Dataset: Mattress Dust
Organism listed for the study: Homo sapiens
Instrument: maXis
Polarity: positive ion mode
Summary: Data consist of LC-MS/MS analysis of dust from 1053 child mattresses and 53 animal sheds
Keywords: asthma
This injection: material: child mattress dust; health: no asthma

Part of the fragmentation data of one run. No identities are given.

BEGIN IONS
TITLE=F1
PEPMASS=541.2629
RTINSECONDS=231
539.269 100
481.259 23
541.262 11
395.484 6
482.250 6
END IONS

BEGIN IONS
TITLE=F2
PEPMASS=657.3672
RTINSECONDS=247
657.367 100
END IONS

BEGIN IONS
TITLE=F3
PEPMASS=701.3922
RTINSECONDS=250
701.392 100
699.380 1
END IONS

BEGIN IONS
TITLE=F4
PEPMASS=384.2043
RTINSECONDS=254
384.203 100
384.699 66
END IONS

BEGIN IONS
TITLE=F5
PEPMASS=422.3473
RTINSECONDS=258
422.347 100
233.076 22
383.163 18
251.084 7
234.078 5
384.170 5
337.155 5
355.170 4
249.097 4
215.063 4
401.175 4
205.086 3
365.156 2
339.184 2
385.171 2
356.172 2
END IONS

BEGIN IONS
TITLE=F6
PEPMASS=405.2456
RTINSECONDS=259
405.245 100
403.224 3
277.094 2
403.710 2
END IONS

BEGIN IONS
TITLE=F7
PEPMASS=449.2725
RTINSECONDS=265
449.271 100
447.236 12
447.740 10
177.113 7
133.086 5
166.089 4
233.067 4
END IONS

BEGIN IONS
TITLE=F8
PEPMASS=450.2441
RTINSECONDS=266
450.248 100
287.089 22
305.162 12
END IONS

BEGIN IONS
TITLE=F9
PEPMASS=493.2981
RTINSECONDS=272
493.300 100
491.762 13
491.256 12
144.071 9
166.089 6
409.175 5
END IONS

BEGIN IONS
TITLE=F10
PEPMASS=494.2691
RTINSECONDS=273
494.270 100
133.082 15
491.758 13
492.269 8
177.112 7
END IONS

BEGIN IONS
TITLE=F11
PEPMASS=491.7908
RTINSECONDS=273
133.086 100
177.111 72
469.252 70
END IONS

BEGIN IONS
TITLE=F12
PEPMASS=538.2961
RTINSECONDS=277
538.299 100
166.091 10
133.086 8
535.300 6
221.140 6
END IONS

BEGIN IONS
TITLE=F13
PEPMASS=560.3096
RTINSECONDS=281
560.310 100
144.077 11
557.304 7
133.085 7
557.804 5
END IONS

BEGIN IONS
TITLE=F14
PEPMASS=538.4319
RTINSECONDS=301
538.430 100
535.326 6
END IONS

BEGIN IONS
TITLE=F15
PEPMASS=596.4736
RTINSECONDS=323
596.474 100
593.353 3
594.356 2
END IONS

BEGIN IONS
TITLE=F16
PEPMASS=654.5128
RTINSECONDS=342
654.513 100
653.412 5
END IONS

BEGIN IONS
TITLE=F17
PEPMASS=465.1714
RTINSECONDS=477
385.291 100
386.297 20
419.174 16
365.152 7
401.165 6
387.300 5
460.156 5
420.178 4
383.157 4
END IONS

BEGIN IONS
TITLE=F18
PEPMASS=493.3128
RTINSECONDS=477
493.312 100
381.191 5
184.072 4
383.152 4
171.065 3
155.068 3
419.181 3
215.099 2
END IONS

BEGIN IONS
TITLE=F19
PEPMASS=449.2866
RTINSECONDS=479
449.286 100
419.176 13
383.164 4
END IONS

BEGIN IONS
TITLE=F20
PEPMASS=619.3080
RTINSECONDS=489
619.309 100
617.368 9
499.362 7
133.087 6
END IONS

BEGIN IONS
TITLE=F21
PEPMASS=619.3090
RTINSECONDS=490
619.307 100
617.370 12
499.353 8
133.087 4
500.354 4
END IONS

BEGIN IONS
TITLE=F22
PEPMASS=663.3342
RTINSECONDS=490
663.333 100
661.393 13
543.387 5
END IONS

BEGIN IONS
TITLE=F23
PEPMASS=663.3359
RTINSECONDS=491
663.338 100
543.387 5
END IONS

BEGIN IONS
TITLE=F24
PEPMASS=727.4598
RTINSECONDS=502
727.460 100
END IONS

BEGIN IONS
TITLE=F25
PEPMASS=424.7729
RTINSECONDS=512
324.325 100
325.330 16
424.772 6
385.184 6
324.383 5
END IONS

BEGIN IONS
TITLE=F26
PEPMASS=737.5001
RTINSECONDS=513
737.502 100
133.085 2
END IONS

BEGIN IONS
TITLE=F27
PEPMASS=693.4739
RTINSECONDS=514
693.474 100
END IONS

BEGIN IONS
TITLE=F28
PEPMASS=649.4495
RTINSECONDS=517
649.448 100
179.114 1
177.114 1
END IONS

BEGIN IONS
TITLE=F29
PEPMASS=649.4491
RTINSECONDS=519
649.449 100
305.250 5
END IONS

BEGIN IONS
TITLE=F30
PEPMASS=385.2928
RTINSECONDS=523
385.292 100
297.278 27
298.282 7
324.327 5
325.330 2
END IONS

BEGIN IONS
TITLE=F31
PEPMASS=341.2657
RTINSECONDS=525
341.266 100
283.262 28
106.085 24
326.304 10
95.081 3
282.276 2
END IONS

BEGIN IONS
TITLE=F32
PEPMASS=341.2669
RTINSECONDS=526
341.266 100
106.085 11
283.262 9
326.308 3
END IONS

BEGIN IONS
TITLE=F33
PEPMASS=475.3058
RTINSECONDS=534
475.305 100
473.343 23
144.074 19
333.186 9
421.249 9
282.284 6
375.218 6
155.070 5
END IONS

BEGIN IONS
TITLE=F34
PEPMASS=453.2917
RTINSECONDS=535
453.292 100
450.278 14
177.112 11
377.217 10
333.183 9
END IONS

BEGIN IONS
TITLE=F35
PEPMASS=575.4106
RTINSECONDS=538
575.412 100
END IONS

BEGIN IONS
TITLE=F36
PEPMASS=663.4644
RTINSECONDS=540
663.464 100
END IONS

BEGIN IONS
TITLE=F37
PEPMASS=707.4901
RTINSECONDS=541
707.490 100
END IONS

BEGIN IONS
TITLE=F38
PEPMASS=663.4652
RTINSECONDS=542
663.467 100
133.085 2
END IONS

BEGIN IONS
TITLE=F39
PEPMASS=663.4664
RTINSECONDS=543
663.466 100
661.417 1
END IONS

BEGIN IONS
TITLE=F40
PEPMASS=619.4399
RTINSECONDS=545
619.440 100
END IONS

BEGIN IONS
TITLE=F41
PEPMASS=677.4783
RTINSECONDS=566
677.479 100
676.425 3
END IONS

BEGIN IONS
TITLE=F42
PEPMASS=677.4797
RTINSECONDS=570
677.480 100
677.903 2
END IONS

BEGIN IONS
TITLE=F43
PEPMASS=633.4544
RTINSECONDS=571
633.454 100
END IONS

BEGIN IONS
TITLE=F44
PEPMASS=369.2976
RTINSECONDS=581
369.297 100
311.294 37
106.085 33
354.336 13
312.299 2
88.071 2
310.306 2
95.085 2
END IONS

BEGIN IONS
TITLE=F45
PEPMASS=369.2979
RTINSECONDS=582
369.297 100
311.293 28
106.085 27
354.336 10
310.307 1
124.091 1
312.304 1
324.320 1
END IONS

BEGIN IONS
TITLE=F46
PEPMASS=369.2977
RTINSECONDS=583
369.297 100
311.295 15
106.085 9
354.335 7
310.301 1
END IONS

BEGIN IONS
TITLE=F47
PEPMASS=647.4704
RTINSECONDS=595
647.469 100
177.110 3
END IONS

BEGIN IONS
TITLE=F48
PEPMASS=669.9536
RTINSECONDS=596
177.110 100
133.086 100
166.089 82
377.215 58
221.139 50
188.101 45
334.197 45
END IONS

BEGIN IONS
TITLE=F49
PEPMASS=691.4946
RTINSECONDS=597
691.497 100
END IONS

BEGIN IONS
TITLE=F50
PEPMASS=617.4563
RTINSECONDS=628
617.457 100
115.073 3
END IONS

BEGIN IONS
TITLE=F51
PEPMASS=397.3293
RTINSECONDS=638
397.329 100
352.389 4
END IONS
